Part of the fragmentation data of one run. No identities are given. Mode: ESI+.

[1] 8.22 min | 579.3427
152.9987/0.06
162.9828/0.07
180.9943/0.45
199.0053/0.08
216.9960/0.07
219.0110/0.09
235.0064/0.33
237.0577/0.10
244.9910/0.20
263.0020/1.00
264.0055/0.09
281.0127/0.03
291.0703/0.04
293.1228/0.04
319.0660/0.15
375.1305/0.05
393.1391/0.05
449.2046/0.08

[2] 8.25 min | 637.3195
147.1198/0.05
239.0515/0.04
337.0320/0.23
393.0966/0.31
394.0998/0.05
469.1256/0.03
525.1922/0.29
526.1951/0.09
581.2560/1.00
582.2596/0.33
583.2635/0.07
637.3185/0.44

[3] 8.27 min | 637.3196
147.1205/0.08
239.0521/0.04
337.0324/0.30
338.0357/0.03
393.0948/0.36
394.0979/0.06
469.1238/0.05
525.1919/0.29
526.1951/0.08
581.2554/1.00
582.2587/0.30
583.2615/0.05
637.3183/0.34

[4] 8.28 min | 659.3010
581.2597/0.03
601.3217/0.07
656.4333/0.03
657.4717/0.24
659.3014/1.00

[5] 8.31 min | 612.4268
99.0120/0.02
143.0387/0.01
179.0701/0.02
180.9916/0.03
259.0362/0.01
269.1417/0.02
315.1037/0.03
317.1798/0.02
389.1787/0.02
431.1190/0.01
505.3418/0.02
543.2477/0.01
561.2623/0.02
609.3451/0.01
609.4168/0.03
610.0486/0.01
610.3631/0.02
612.4261/1.00

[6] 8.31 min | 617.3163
179.0715/0.08
259.0386/0.09
269.1426/0.19
275.0342/0.05
315.1040/0.28
389.1795/0.09
393.9804/0.15
415.9856/0.08
455.9973/0.09
476.0051/0.14
478.0007/0.22
540.0160/0.58
543.2463/0.05
558.0281/0.21
561.2611/0.11
614.4379/0.07
615.4439/0.05
617.3192/1.00

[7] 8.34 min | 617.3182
179.0717/0.10
259.0421/0.13
269.1404/0.14
275.0345/0.08
315.1053/0.20
331.9590/0.07
389.1792/0.08
393.9786/0.13
413.9872/0.09
455.9986/0.11
476.0036/0.13
478.0005/0.29
540.0165/0.70
558.0281/0.23
561.2545/0.13
613.9316/0.13
614.4398/0.07
617.3183/1.00

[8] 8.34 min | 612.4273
199.0056/0.01
209.0596/0.01
259.0417/0.01
265.1260/0.01
269.1412/0.02
283.2705/0.01
315.1051/0.02
317.1842/0.01
389.1815/0.01
389.2484/0.01
417.2480/0.02
505.3460/0.01
561.2599/0.02
609.3395/0.02
609.4323/0.02
609.9211/0.01
610.3685/0.01
612.4263/1.00

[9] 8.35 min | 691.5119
337.1113/0.06
688.4765/0.04
689.3834/0.04
689.4680/0.06
691.5127/1.00

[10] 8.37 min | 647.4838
337.1125/0.60
338.1161/0.06
519.2693/0.04
520.2693/0.03
644.4665/0.03
645.3577/0.05
645.4078/0.06
645.4467/0.07
647.4814/1.00

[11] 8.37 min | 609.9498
117.0925/0.91
180.9952/0.68
186.1286/0.33
233.1810/0.33
313.2110/0.43
331.2217/0.47
337.1106/0.32
371.2502/0.40
389.2595/0.47
417.2493/0.54
505.3498/0.33
563.3868/0.49
606.4190/0.42
607.3370/0.42
607.4180/1.00
607.9131/0.38
608.4000/0.37

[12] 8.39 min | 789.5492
309.2871/0.02
310.2858/0.04
337.1138/0.01
365.1464/0.02
366.1472/0.01
445.2326/0.02
551.3196/0.01
786.6102/0.01
787.4481/0.01
787.5443/0.02
789.5486/1.00

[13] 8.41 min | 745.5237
309.2869/0.02
310.2892/0.01
311.2897/0.01
742.4741/0.01
743.4161/0.01
743.4982/0.01
745.5216/1.00

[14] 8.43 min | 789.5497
310.2888/0.02
365.1465/0.02
445.2394/0.03
475.3355/0.02
551.3243/0.03
786.5105/0.02
786.6202/0.02
787.4523/0.02
787.5330/0.05
789.5479/1.00

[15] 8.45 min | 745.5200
577.5292/0.02
633.3715/0.01
664.0547/0.02
743.5243/0.03
745.5204/1.00

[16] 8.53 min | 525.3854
522.6057/0.27
523.3763/0.06
523.6095/0.14
525.3858/1.00

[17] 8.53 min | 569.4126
133.0863/0.02
311.2992/0.02
368.3556/0.04
567.3239/0.02
567.3887/0.02
567.8718/0.03
569.4137/1.00

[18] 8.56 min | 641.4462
109.1037/0.01
115.0796/0.01
117.0912/0.02
175.1389/0.01
255.1611/0.01
297.2861/0.01
325.2022/0.03
331.2206/0.01
337.1129/0.03
389.2534/0.01
447.3016/0.01
505.3455/0.01
563.3881/0.01
621.4213/0.01
638.4407/0.01
639.3901/0.02
639.9005/0.01
641.4455/1.00

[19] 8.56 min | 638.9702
117.0930/0.80
157.1081/0.25
175.1390/0.40
186.1269/0.40
297.2863/0.30
309.2839/0.97
310.2946/0.30
313.2017/0.33
325.2086/1.00
337.1110/0.97
389.2582/0.30
447.2984/0.82
505.3468/0.34
563.3939/0.32
621.4310/0.31
636.4667/0.36
637.3630/0.25
637.4461/0.33

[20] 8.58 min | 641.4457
115.0778/0.01
117.0958/0.01
157.1140/0.01
175.1349/0.01
215.1481/0.01
233.1812/0.01
305.1635/0.01
325.2054/0.03
331.2215/0.01
337.1134/0.03
389.2557/0.01
447.3026/0.01
506.3545/0.01
563.3846/0.01
639.3712/0.01
639.4187/0.01
639.9124/0.01
641.4457/1.00

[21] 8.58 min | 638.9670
117.0921/0.46
157.1063/0.27
175.1357/0.36
186.1286/0.41
233.1784/0.21
309.2871/0.89
310.2930/0.37
313.2046/0.28
325.2089/1.00
337.1111/0.75
338.1169/0.25
371.2489/0.22
389.2567/0.48
447.2942/0.44
505.3416/0.35
563.3879/0.38
621.4356/0.32
635.4818/0.21

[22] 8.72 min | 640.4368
115.0773/0.03
133.0884/0.02
185.1173/0.02
325.2054/0.09
337.1123/0.05
389.2580/0.02
590.3895/0.02
637.3597/0.03
637.4410/0.04
640.4376/1.00

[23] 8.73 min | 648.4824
99.0817/0.04
108.0874/0.05
115.0774/0.05
117.0933/0.18
157.1229/0.06
175.1373/0.11
233.1793/0.07
337.0562/0.04
337.1107/1.00
338.1132/0.12
645.4016/0.05
645.4941/0.09
646.4977/0.04
646.9087/0.03

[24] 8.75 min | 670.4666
117.0916/0.01
175.1351/0.01
186.1247/0.01
233.1796/0.01
365.1466/0.02
389.2218/0.01
389.2589/0.01
447.3029/0.01
505.3386/0.01
563.3860/0.01
621.4268/0.01
622.4266/0.01
667.4199/0.01
667.5184/0.02
667.9023/0.01
668.4156/0.01
668.5242/0.02
670.4664/1.00

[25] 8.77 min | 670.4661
117.0945/0.01
175.1362/0.01
186.1284/0.01
233.1802/0.01
255.1582/0.01
331.2183/0.01
365.1439/0.01
389.2619/0.01
447.3026/0.02
505.3411/0.01
563.3869/0.01
621.4340/0.01
667.4166/0.02
667.4597/0.01
667.5303/0.01
668.4219/0.01
668.5117/0.01
670.4681/1.00

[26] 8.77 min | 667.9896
117.0925/1.00
157.1062/0.60
175.1368/0.88
186.1293/0.67
233.1778/0.42
255.1726/0.29
313.2086/0.42
325.2058/0.39
365.1399/0.96
389.2574/0.67
447.3038/0.47
505.3425/0.68
506.3528/0.34
563.3909/0.60
621.4322/0.58
622.4350/0.27
664.4701/0.40
665.4651/0.64

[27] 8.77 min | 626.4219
478.9978/0.05
540.0200/0.03
541.0195/0.11
559.0315/0.04
622.0367/0.04
623.0422/1.00
624.0441/0.26
626.4230/0.48

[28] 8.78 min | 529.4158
529.3308/0.03
529.4177/1.00

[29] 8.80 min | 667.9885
99.0842/0.36
115.0778/0.41
117.0927/0.80
157.1053/0.83
175.1344/0.89
233.1753/0.36
313.2082/0.69
325.2077/0.57
331.2132/0.63
365.1443/0.89
389.2582/0.75
447.3014/1.00
448.3098/0.49
505.3338/0.34
563.3884/0.59
621.4336/0.60
665.5007/0.90
666.4570/0.54

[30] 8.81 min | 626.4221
479.0004/0.03
541.0187/0.09
622.0419/0.04
623.0418/1.00
624.0448/0.27
626.4216/0.40

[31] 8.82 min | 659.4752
115.0774/0.68
117.0927/0.99
157.1085/0.33
175.1358/0.64
233.1801/0.47
313.2069/0.30
331.2185/0.37
371.2508/0.23
389.2570/1.00
429.2903/0.22
447.3014/0.99
448.3073/0.32
505.3445/0.76
563.3846/0.62
564.3893/0.24
621.4316/0.55
622.4351/0.22
657.5056/0.37

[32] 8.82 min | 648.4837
87.0443/0.07
99.0808/0.10
108.0867/0.22
115.0767/0.18
117.0926/0.21
137.1080/0.08
157.1256/0.10
175.1351/0.21
207.0087/0.04
232.9891/0.05
233.1793/0.10
278.9958/0.18
337.1120/1.00
338.1147/0.11
645.3817/0.03
645.4603/0.06
645.5056/0.07
646.5054/0.04

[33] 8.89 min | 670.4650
115.0759/0.02
197.0136/0.03
215.0233/0.01
311.3093/0.01
325.2078/0.01
365.1460/0.02
389.2627/0.01
407.2161/0.02
445.2824/0.02
447.2972/0.02
505.3363/0.01
563.3800/0.01
621.4340/0.01
667.4336/0.03
668.4190/0.02
668.5164/0.01
670.4654/1.00

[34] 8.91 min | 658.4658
115.0768/1.00
117.0929/0.36
175.1339/0.26
311.1896/0.20
313.2034/0.12
331.2133/0.17
387.2457/0.36
389.2559/0.13
445.2853/0.33
447.2968/0.15
503.3301/0.20
505.3415/0.12
561.3702/0.15
563.3842/0.14
621.4306/0.19
655.4427/0.67
655.9472/0.35
656.4417/0.20

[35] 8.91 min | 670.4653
115.0788/0.02
151.0023/0.02
169.0141/0.03
187.0291/0.02
197.0117/0.05
215.0242/0.02
233.0339/0.02
271.0878/0.01
325.1987/0.01
365.1446/0.04
407.2127/0.02
503.3355/0.01
563.3887/0.02
667.4175/0.05
668.4401/0.02
668.4914/0.02
668.9582/0.03
670.4644/1.00

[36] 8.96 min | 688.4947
117.0923/1.00
157.1064/0.24
175.1355/0.67
186.1279/0.23
233.1788/0.34
255.1598/0.23
331.2182/0.34
389.2590/0.75
390.2619/0.21
447.3012/0.83
448.3026/0.27
505.3447/0.79
506.3470/0.24
563.3813/0.59
621.4272/0.44
622.4318/0.23
679.4694/0.39
686.4699/0.37

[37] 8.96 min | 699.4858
87.0452/0.01
117.0922/0.02
157.1061/0.01
175.1353/0.03
186.1270/0.01
233.1805/0.01
313.2020/0.01
371.2504/0.01
389.2561/0.01
447.2961/0.01
505.3471/0.02
563.3833/0.01
621.4226/0.01
697.4830/0.01
699.4863/1.00

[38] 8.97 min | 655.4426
115.0792/0.04
117.0928/0.02
157.1258/0.02
337.1080/0.13
338.1157/0.17
339.1177/0.02
387.2456/0.03
445.2834/0.02
447.3024/0.02
563.3893/0.02
632.4345/0.06
632.9537/0.04
633.4355/0.02
638.6194/0.02
652.4319/0.02
652.7466/0.02
653.4338/0.03
655.4413/1.00

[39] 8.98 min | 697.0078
117.0930/1.00
157.1257/0.30
175.1337/0.64
186.1279/0.33
233.1796/0.50
313.2029/0.28
389.2577/0.53
429.2860/0.25
447.3056/0.92
459.3281/0.30
505.3459/0.64
563.3890/0.55
621.4297/0.36
622.4336/0.23
679.4734/0.26
693.4650/0.31
694.4797/0.25
695.4762/0.55

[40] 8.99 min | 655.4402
87.0456/0.02
115.0761/0.03
282.2902/0.02
305.1536/0.01
311.3091/0.01
329.1935/0.01
337.1106/0.13
338.1144/0.14
339.1182/0.05
445.2855/0.02
632.4293/0.03
632.9373/0.02
633.4482/0.02
652.0749/0.01
652.4482/0.01
652.9362/0.02
653.4592/0.03
655.4415/1.00

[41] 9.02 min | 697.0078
115.0782/0.30
117.0933/0.65
157.1247/0.43
175.1364/0.46
186.1284/0.47
313.2049/0.35
384.3334/0.79
389.2598/1.00
447.2986/0.64
505.3471/0.79
563.3866/0.92
621.4291/0.47
622.4320/0.26
679.4735/0.47
680.4643/0.22
693.4667/0.95
694.4643/0.46
695.4774/0.40

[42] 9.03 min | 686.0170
115.0766/0.56
117.0925/1.00
157.1238/0.21
175.1367/0.72
233.1796/0.36
313.2019/0.34
331.2141/0.40
387.2436/0.27
389.2572/0.89
447.2996/0.98
503.3221/0.22
505.3424/1.00
506.3482/0.23
563.3859/0.60
564.3904/0.28
621.4282/0.79
622.4306/0.21
679.4693/0.42

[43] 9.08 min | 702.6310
117.0925/0.04
365.1401/0.04
384.3329/0.28
385.3358/0.07
401.3598/0.14
402.3636/0.04
665.6072/0.10
666.6139/0.05
698.9793/0.20
699.4846/1.00
699.9880/0.73
700.4895/0.35
700.9912/0.11

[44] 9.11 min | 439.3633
107.0849/0.06
109.1035/0.04
119.0859/0.03
121.1063/0.05
133.0997/0.05
137.1357/0.06
149.1340/0.03
205.1613/0.04
233.1572/0.04
287.2426/0.05
301.2244/0.06
421.3597/0.04
439.3643/1.00

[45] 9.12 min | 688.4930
115.0765/0.42
117.0922/0.11
175.1359/0.13
186.1274/0.08
329.1990/0.10
387.2431/0.16
389.2563/0.14
445.2763/0.14
447.2993/0.17
503.3322/0.08
505.3437/0.15
563.3882/0.11
621.4266/0.10
679.4695/0.10
684.9624/1.00
685.4642/0.64
685.9628/0.25
686.4592/0.08

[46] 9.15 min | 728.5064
117.0903/0.02
175.1362/0.01
186.1271/0.01
233.1726/0.01
389.2612/0.01
447.2966/0.01
505.3385/0.01
563.3863/0.01
621.4232/0.01
679.4633/0.02
724.9773/0.04
725.5023/0.16
725.8409/0.17
725.9805/0.01
726.1727/0.13
726.5090/0.06
726.8463/0.03
728.5065/1.00

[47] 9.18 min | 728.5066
117.0934/0.01
175.1370/0.01
186.1262/0.01
233.1792/0.01
331.2174/0.01
389.2588/0.02
447.3022/0.02
505.3432/0.02
563.3858/0.01
621.4259/0.01
679.4732/0.01
724.9800/0.01
725.5059/0.09
725.8389/0.10
726.1762/0.07
726.5101/0.03
726.8425/0.01
728.5069/1.00

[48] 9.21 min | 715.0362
99.0816/0.23
108.0869/0.23
115.0768/0.34
117.0923/0.81
157.1063/0.24
157.1230/0.24
175.1357/0.60
186.1270/0.28
233.1786/0.35
313.2042/0.26
331.2132/0.32
389.2566/0.85
447.2987/1.00
503.3264/0.24
505.3428/0.93
563.3843/0.73
621.4265/0.65
679.4717/0.50

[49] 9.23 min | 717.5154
115.0767/0.57
117.0928/0.85
157.1229/0.34
175.1362/0.54
186.1277/0.27
233.1778/0.33
313.2050/0.30
331.2149/0.31
387.2432/0.26
389.2571/0.94
445.2849/0.27
447.3002/1.00
448.3032/0.26
467.3161/0.24
505.3415/0.83
563.3846/0.65
621.4255/0.61
679.4686/0.54

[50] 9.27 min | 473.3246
249.0703/0.16
250.0757/0.04
251.0526/0.04
305.1347/0.52
306.1347/0.08
307.1165/0.05
361.1979/1.00
362.2007/0.26
363.1817/0.06
417.2604/0.23
473.3256/0.05

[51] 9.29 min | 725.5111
115.0752/0.11
117.0914/0.09
157.1072/0.06
157.1251/0.06
175.1364/0.10
186.1283/0.06
313.2010/0.07
389.2556/0.10
409.2715/0.07
447.2964/0.17
496.3354/0.11
505.3420/0.12
563.3846/0.08
621.4315/0.07
679.4677/0.07
723.4027/0.59
723.6043/0.06
725.5054/1.00

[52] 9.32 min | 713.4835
87.0455/0.05
99.0829/0.06
108.0878/0.10
115.0770/0.13
117.0928/0.13
137.1066/0.05
175.1348/0.09
233.1772/0.08
389.2548/0.08
445.2883/0.05
447.2998/0.08
496.3348/0.05
503.3301/0.05
505.3431/0.10
563.3891/0.07
621.4242/0.10
679.4665/0.06
713.4819/1.00

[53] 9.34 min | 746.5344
99.0807/0.29
117.0921/0.90
157.1066/0.35
157.1226/0.30
175.1350/0.81
186.1262/0.34
233.1786/0.37
313.2031/0.39
331.2158/0.34
389.2567/0.69
447.3008/1.00
505.3411/0.94
563.3815/0.59
564.3868/0.32
621.4258/0.64
679.4681/0.60
737.5118/0.32
744.8530/0.49

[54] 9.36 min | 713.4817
108.0869/0.10
115.0756/0.07
117.0917/0.08
137.1072/0.04
175.1355/0.07
233.1794/0.05
387.2436/0.04
389.2540/0.06
409.2753/0.04
447.2967/0.09
467.3117/0.06
505.3448/0.07
563.3820/0.07
621.4232/0.05
679.4741/0.06
690.4713/0.04
711.4332/0.05
713.4835/1.00

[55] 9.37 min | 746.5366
115.0761/0.24
117.0921/0.98
157.1058/0.26
157.1247/0.29
175.1357/0.65
186.1273/0.24
233.1788/0.36
313.2018/0.23
331.2144/0.26
389.2555/0.75
447.3002/1.00
448.3040/0.33
505.3409/0.81
563.3828/0.56
621.4228/0.52
679.4719/0.51
737.5118/0.34
744.8537/0.22

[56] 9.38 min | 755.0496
117.0924/0.58
157.1056/0.42
175.1360/0.66
186.1268/0.80
233.1779/0.63
313.2052/0.31
331.2129/0.32
389.2557/0.93
447.2979/0.72
448.3018/0.22
505.3420/0.67
563.3818/1.00
564.3867/0.26
621.4227/0.62
622.4315/0.31
679.4663/0.44
680.4755/0.31
737.5127/0.47

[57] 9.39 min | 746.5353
115.0769/0.32
117.0921/0.72
157.1059/0.29
157.1232/0.26
175.1353/0.52
186.1286/0.28
233.1790/0.32
313.2030/0.32
331.2144/0.41
389.2564/0.98
447.2982/1.00
448.3027/0.29
505.3420/0.82
563.3831/0.75
621.4257/0.64
622.4280/0.25
679.4667/0.53
737.5089/0.35

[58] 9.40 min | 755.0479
115.0757/0.24
117.0935/0.62
157.1067/0.30
157.1237/0.38
175.1364/0.61
186.1287/0.59
233.1786/0.38
313.2025/0.29
331.2141/0.29
389.2553/0.76
447.2984/0.82
505.3399/1.00
506.3460/0.23
563.3841/0.60
564.3876/0.37
621.4246/0.82
679.4631/0.69
737.5075/0.36

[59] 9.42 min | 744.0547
115.0762/0.53
117.0928/0.86
157.1056/0.26
175.1355/0.73
186.1261/0.23
233.1782/0.41
313.2038/0.30
331.2137/0.27
387.2405/0.23
389.2546/0.70
445.2815/0.32
447.2994/1.00
505.3407/0.91
563.3817/0.75
564.3876/0.26
621.4267/0.69
679.4685/0.58
737.5117/0.49

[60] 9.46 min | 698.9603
87.0445/0.09
101.0611/0.05
115.0747/0.07
117.0942/0.13
175.1340/0.08
355.3078/0.05
384.3308/0.15
401.3557/0.08
533.3313/0.05
665.6064/0.05
675.4610/0.08
675.9454/0.09
695.4326/0.05
698.9579/1.00

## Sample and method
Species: Homo sapiens
MS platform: maXis
Preparation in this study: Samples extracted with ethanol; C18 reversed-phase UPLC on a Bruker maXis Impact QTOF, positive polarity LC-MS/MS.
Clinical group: healthy late preterm infant
Method: C18 RP-UPLC maXis Impact positive mode
Material: skin swab
Repository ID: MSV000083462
